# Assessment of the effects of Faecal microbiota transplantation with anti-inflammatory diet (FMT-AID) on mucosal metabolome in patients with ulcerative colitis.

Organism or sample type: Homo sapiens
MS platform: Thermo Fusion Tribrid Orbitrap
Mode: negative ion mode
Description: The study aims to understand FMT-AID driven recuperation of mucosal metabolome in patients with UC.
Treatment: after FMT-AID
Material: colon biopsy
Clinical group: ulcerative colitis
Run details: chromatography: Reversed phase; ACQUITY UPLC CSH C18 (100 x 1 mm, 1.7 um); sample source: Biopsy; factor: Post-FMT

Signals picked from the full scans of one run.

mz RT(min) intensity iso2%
90.9940 7.41 4.8e4 -
580.2265 7.41 3.0e4 -
690.2780 7.41 2.9e4 -
203.0925 7.41 2.5e4 -
391.1989 7.41 2.1e4 -
387.2251 7.41 2.0e4 -
321.0942 7.41 1.7e4 -
520.1874 7.41 1.7e4 -
506.1894 7.41 1.5e4 -
674.3054 7.41 1.4e4 -
89.0149 7.41 1.1e4 -
467.2147 7.41 1.0e4 -
448.1463 7.41 8.7e3 -
455.2513 7.41 7.3e3 -
175.0975 7.41 7.2e3 -
208.0616 7.44 4.2e4 -
277.1559 7.44 3.5e4 -
436.1728 7.44 3.1e4 -
280.9384 7.44 2.1e4 -
153.0556 7.44 6.7e3 -
306.9192 7.44 6.6e3 -
802.3959 7.47 5.5e4 -
372.2143 7.47 4.4e4 -
718.3425 7.47 3.6e4 -
643.3008 7.47 2.5e4 -
440.2517 7.47 2.1e4 -
639.3117 7.47 1.7e4 -
344.2193 7.47 1.6e4 -
500.2729 7.47 1.6e4 -
383.2303 7.47 1.5e4 -
537.1842 7.47 1.4e4 -
90.9973 7.47 1.0e4 -
260.9023 7.47 7.6e3 -
527.2150 7.50 8.2e4 -
192.0666 7.50 4.5e4 -
532.2779 7.50 2.3e4 -
472.2414 7.50 1.6e4 -
196.9854 7.50 1.4e4 -
650.2797 7.50 1.3e4 -
211.0613 7.50 1.3e4 -
564.2658 7.50 1.2e4 -
204.9812 7.50 7.1e3 -
192.9934 7.50 7.0e3 -
145.9416 7.50 6.2e3 -
275.1039 7.53 8.8e4 -
473.2255 7.53 7.9e4 -
443.2513 7.53 5.1e4 -
330.2037 7.53 4.9e4 -
429.2357 7.53 4.2e4 -
522.2225 7.53 4.0e4 -
552.2676 7.53 3.1e4 -
357.2146 7.53 2.7e4 -
405.2145 7.53 2.2e4 -
529.2627 7.53 1.6e4 -
445.2307 7.53 1.1e4 -
428.2515 7.53 6.8e3 -
174.0560 7.53 6.6e3 -
543.2783 7.56 8.9e4 -
319.0956 7.56 4.3e4 -
300.1930 7.56 4.2e4 -
340.2243 7.56 4.1e4 -
401.2408 7.56 3.0e4 -
360.1601 7.56 2.2e4 -
458.2623 7.56 1.8e4 -
487.2047 7.56 1.3e4 -
470.2623 7.56 1.1e4 -
284.1221 7.56 8.3e3 -
159.0298 7.56 8.0e3 -
690.3216 7.59 6.9e4 -
415.2201 7.59 4.0e4 -
224.0565 7.59 3.7e4 -
247.1188 7.59 3.5e4 -
558.2936 7.59 3.2e4 -
314.2088 7.59 3.0e4 -
486.2936 7.59 2.9e4 -
514.2996 7.59 2.7e4 -
501.2570 7.59 2.1e4 -
816.3642 7.59 1.6e4 -
314.1149 7.59 1.6e4 -
544.2992 7.59 8.5e3 -
601.2847 7.59 8.4e3 -
275.1138 7.59 7.9e3 -
209.0456 7.62 3.9e4 -
544.2633 7.62 2.1e4 -
495.2576 7.62 1.8e4 -
545.2944 7.62 1.8e4 -
528.3042 7.62 1.2e4 -
557.2941 7.62 7.4e3 -
204.0666 7.65 4.2e4 -
638.3523 7.65 3.2e4 -
532.2235 7.65 2.8e4 -
283.1553 7.65 2.7e4 -
487.2413 7.65 2.5e4 -
544.2032 7.65 2.3e4 -
558.2791 7.65 1.2e4 -
385.2459 7.65 1.1e4 -
372.1778 7.65 1.1e4 -
587.3049 7.65 9.9e3 -
89.0336 7.65 8.5e3 -
90.9082 7.65 6.0e3 -
283.1189 7.68 6.8e4 -
674.3734 7.68 5.2e4 -
152.9784 7.68 3.9e4 -
602.2320 7.68 2.0e4 -
700.3522 7.68 2.0e4 -
703.3117 7.68 1.3e4 -
556.2992 7.68 1.3e4 -
622.7511 7.68 1.1e4 -
595.3100 7.68 1.1e4 -
431.2300 7.68 1.0e4 -
463.2199 7.68 8.9e3 -
113.0606 7.68 7.9e3 -
806.4299 7.71 4.0e4 -
627.7925 7.71 3.7e4 -
91.0134 7.71 2.9e4 -
348.1930 7.71 2.8e4 -
344.2193 7.71 1.1e4 -
506.2259 7.71 1.0e4 -
184.0979 7.71 7.9e3 -
247.0825 7.74 7.7e4 -
472.2779 7.74 6.0e4 -
358.1986 7.74 5.4e4 -
157.0505 7.74 4.0e4 -
674.3522 7.74 3.4e4 -
251.0538 7.74 2.8e4 -
139.0763 7.74 2.6e4 -
586.2789 7.74 2.3e4 -
570.7999 7.74 2.1e4 -
558.3147 7.74 1.9e4 -
254.9391 7.74 1.4e4 -
442.2674 7.74 1.2e4 -
404.1500 7.74 1.1e4 -
342.2400 7.77 5.0e4 -
338.1724 7.77 4.6e4 -
406.1986 7.77 3.2e4 -
372.2142 7.77 3.1e4 -
444.2467 7.77 2.7e4 -
371.2302 7.77 2.3e4 -
182.9886 7.77 1.8e4 -
573.2890 7.77 1.7e4 -
237.0617 7.77 6.9e3 -
516.2677 7.80 8.9e4 -
589.2449 7.80 8.6e4 -
195.0639 7.80 7.1e4 -
735.3169 7.80 6.8e4 -
427.2564 7.80 4.0e4 -
635.2687 7.80 3.9e4 -
528.7108 7.80 3.5e4 -
378.2037 7.80 1.7e4 -
258.0205 7.80 1.7e4 -
263.0515 7.80 1.7e4 -
414.2361 7.80 1.7e4 -
111.0814 7.80 1.7e4 -
257.0345 7.80 1.6e4 -
479.2149 7.80 1.0e4 -
520.2421 7.80 7.5e3 -
501.2680 7.83 9.0e4 -
164.0352 7.83 8.3e4 -
138.0195 7.83 5.6e4 -
90.9938 7.83 4.2e4 -
189.0768 7.83 2.8e4 -
583.3465 7.83 2.3e4 -
489.2359 7.83 1.8e4 -
136.0403 7.83 1.1e4 -
196.0251 7.83 9.5e3 -
397.2458 7.86 5.5e4 -
391.1989 7.86 3.3e4 -
596.2484 7.86 2.2e4 -
364.1881 7.86 2.2e4 -
135.0450 7.86 1.8e4 -
454.2674 7.86 1.7e4 -
562.2884 7.86 1.6e4 -
306.0768 7.86 1.2e4 -
135.8946 7.86 5.5e3 -
340.1880 7.89 6.3e4 -
334.1774 7.89 3.3e4 -
472.2414 7.89 2.2e4 -
441.2358 7.89 1.2e4 -
493.2306 7.89 1.2e4 -
443.2513 7.89 1.1e4 -
139.0399 7.89 6.2e3 -
411.2617 7.89 6.2e3 -
91.0991 7.89 5.1e3 -
657.3106 7.92 2.3e4 -
692.4109 7.92 2.1e4 -
443.2877 7.92 1.8e4 -
910.4902 7.92 1.5e4 -
254.0544 7.92 1.3e4 -
208.0544 7.92 7.6e3 -
173.1183 7.92 5.6e3 -
486.2572 7.95 4.3e4 -
739.4366 7.95 4.1e4 -
542.2833 7.95 3.9e4 -
557.3308 7.95 3.4e4 -
595.7475 7.95 2.3e4 -
473.2256 7.95 2.2e4 -
445.2305 7.95 1.6e4 -
125.0355 7.95 1.1e4 -
485.1532 7.95 1.1e4 -
179.0713 7.95 1.0e4 -
237.0901 7.95 9.5e3 -
521.2257 7.95 9.3e3 -
163.0247 7.95 8.7e3 -
631.3081 7.98 4.0e4 -
91.0129 7.98 3.6e4 -
733.3895 7.98 2.4e4 -
263.1138 7.98 2.3e4 -
462.1919 7.98 1.8e4 -
669.3470 7.98 1.4e4 -
376.2244 7.98 1.3e4 -
429.2720 7.98 8.6e3 -
393.1864 7.98 6.2e3 -
127.0763 8.01 6.0e4 -
236.0929 8.01 5.4e4 -
175.0975 8.01 2.0e4 -
471.2826 8.01 1.5e4 -
503.2150 8.01 1.3e4 -
573.2142 8.01 1.1e4 -
514.3249 8.01 8.3e3 -
505.2670 8.01 7.9e3 -
213.0769 8.01 5.5e3 -
502.2521 8.04 6.8e4 -
194.9059 8.04 2.8e4 -
168.0302 8.04 2.3e4 -
459.2463 8.04 1.9e4 -
319.1764 8.04 1.9e4 -
643.3298 8.04 1.5e4 -
136.8916 8.04 1.5e4 -
600.3255 8.04 1.4e4 -
229.1082 8.04 1.1e4 -
457.2671 8.04 1.0e4 -
445.2131 8.04 1.0e4 -
455.2514 8.04 8.9e3 -
202.0722 8.04 7.4e3 -
259.1189 8.04 6.8e3 -
747.8302 8.07 8.8e4 -
691.2586 8.07 8.7e4 8
332.2808 8.07 6.4e4 -
227.0926 8.07 5.9e4 -
374.1721 8.07 3.2e4 -
269.1033 8.07 2.7e4 -
399.2615 8.07 2.6e4 -
463.2203 8.07 1.8e4 -
239.0537 8.07 1.7e4 -
424.1551 8.07 1.6e4 -
356.2557 8.07 1.5e4 -
186.0560 8.07 1.4e4 -
500.3092 8.07 1.2e4 -
177.0556 8.07 1.2e4 -
456.2831 8.07 8.8e3 -
585.3260 8.07 7.7e3 -
204.9813 8.07 7.0e3 -
109.0293 8.07 5.9e3 -
217.1082 8.10 4.4e4 -
468.2466 8.10 3.1e4 -
524.3092 8.10 2.8e4 -
385.1618 8.10 2.2e4 -
542.3198 8.10 9.1e3 -
199.0014 8.10 7.5e3 -
112.0402 8.10 6.4e3 -
255.0876 8.13 3.3e4 -
392.1830 8.13 3.1e4 -
166.9985 8.13 3.0e4 -
266.0180 8.13 2.0e4 -
485.2984 8.13 1.6e4 -
237.0770 8.13 1.2e4 -
167.0349 8.13 8.2e3 -
490.2673 8.13 8.0e3 -
360.1302 8.16 6.0e4 -
487.2412 8.16 5.3e4 -
387.1663 8.16 3.1e4 -
586.3097 8.16 9.7e3 -
103.0035 8.16 8.3e3 -
198.0408 8.16 8.1e3 -
248.0777 8.16 7.3e3 -
276.0008 8.16 5.7e3 -
700.3892 8.18 4.0e4 -
163.0400 8.18 3.7e4 -
303.1386 8.18 2.8e4 -
211.0547 8.18 1.9e4 -
535.2415 8.18 1.4e4 -
561.2240 8.18 1.3e4 -
642.3475 8.18 1.2e4 -
299.1614 8.18 1.1e4 -
200.0928 8.21 2.1e4 -
660.7614 8.21 1.6e4 -
188.9863 8.21 1.5e4 -
265.0719 8.21 1.0e4 -
390.2400 8.21 7.1e3 -
166.0145 8.21 6.7e3 -
154.9740 8.24 3.3e4 -
317.1144 8.24 1.6e4 -
234.0773 8.24 1.3e4 -
519.2827 8.24 7.8e3 -
228.9963 8.24 6.9e3 -
655.3677 8.27 7.1e4 -
483.2463 8.27 3.5e4 -
245.1396 8.27 2.2e4 -
221.0820 8.27 1.7e4 -
403.2340 8.27 1.4e4 -
745.3096 8.27 1.3e4 -
413.2772 8.27 1.2e4 -
411.2251 8.27 1.1e4 -
425.2408 8.27 6.9e3 -
261.0382 8.30 6.9e4 -
189.1132 8.30 3.3e4 -
204.9566 8.30 2.1e4 -
319.1302 8.30 1.2e4 -
149.0607 8.30 1.0e4 -
266.5380 8.30 9.4e3 -
181.0506 8.30 7.1e3 -
576.8640 8.30 6.4e3 -
267.0440 8.33 4.8e4 -
91.0130 8.33 4.7e4 -
768.4157 8.33 4.1e4 -
359.1350 8.33 2.6e4 -
197.0819 8.33 2.6e4 -
469.2306 8.33 2.0e4 -
599.3414 8.33 1.4e4 -
229.0119 8.33 1.1e4 -
183.0047 8.33 9.9e3 -
259.0102 8.33 9.2e3 -
89.0336 8.33 9.0e3 -
116.9424 8.33 8.4e3 -
455.0977 8.33 7.1e3 -
202.9610 8.33 6.1e3 -
515.2184 8.36 7.3e4 -
354.2037 8.36 4.1e4 -
231.1239 8.36 2.5e4 -
432.1813 8.36 2.3e4 -
562.2886 8.36 1.7e4 -
453.6826 8.36 1.7e4 -
908.3727 8.36 1.6e4 -
150.0018 8.36 1.2e4 -
167.1076 8.36 8.3e3 -
231.5533 8.36 7.8e3 -
337.1230 8.39 5.0e4 -
277.0672 8.39 4.2e4 -
90.9937 8.39 3.4e4 -
271.0502 8.39 3.0e4 -
125.0970 8.39 2.3e4 -
400.1913 8.39 2.3e4 -
237.1133 8.39 2.3e4 -
207.0299 8.39 2.0e4 -
339.0376 8.39 1.5e4 -
365.1820 8.39 1.4e4 -
514.3249 8.39 1.3e4 -
203.4988 8.39 1.2e4 -
181.0142 8.39 9.7e3 -
297.0364 8.39 9.6e3 -
205.0870 8.39 8.3e3 -
247.0647 8.39 8.0e3 -
91.0048 8.42 6.6e4 -
243.1239 8.42 3.9e4 -
431.2289 8.42 2.6e4 -
112.9869 8.42 1.4e4 -
116.9304 8.42 1.4e4 -
115.9227 8.42 8.5e3 -
246.0625 8.42 8.1e3 -
259.1189 8.42 8.0e3 -
171.1026 8.45 8.7e4 -
213.0744 8.45 2.0e4 -
381.1072 8.45 1.9e4 -
241.0731 8.45 1.6e4 -
253.1083 8.45 1.2e4 -
211.0976 8.48 3.0e4 -
814.3848 8.48 2.5e4 -
173.5395 8.48 2.1e4 -
289.1295 8.48 1.4e4 -
452.1501 8.48 9.6e3 -
203.0866 8.48 7.1e3 -
193.9519 8.48 6.6e3 -
617.7376 8.51 4.2e4 -
770.3949 8.51 4.1e4 -
375.1663 8.51 1.3e4 -
317.1508 8.51 1.2e4 -
295.1190 8.51 1.1e4 -
116.9307 8.51 1.0e4 -
130.9286 8.51 1.0e4 -
223.0613 8.51 9.4e3 -
262.0700 8.51 9.2e3 -
186.9295 8.51 8.6e3 -
174.9603 8.51 8.1e3 -
210.0408 8.51 7.6e3 -
266.0362 8.54 4.2e4 -
232.5611 8.54 4.1e4 -
173.5383 8.54 3.1e4 -
425.2408 8.54 2.5e4 -
267.1240 8.54 2.1e4 -
165.9790 8.54 1.2e4 -
255.0878 8.54 1.1e4 -
90.9965 8.54 9.2e3 -
178.9573 8.54 9.2e3 -
202.0722 8.54 8.6e3 -
351.1129 8.54 6.9e3 -
307.8907 8.54 6.4e3 -
275.1502 8.57 1.9e4 -
406.1986 8.57 1.8e4 -
388.1879 8.57 1.6e4 -
794.3200 8.57 1.3e4 -
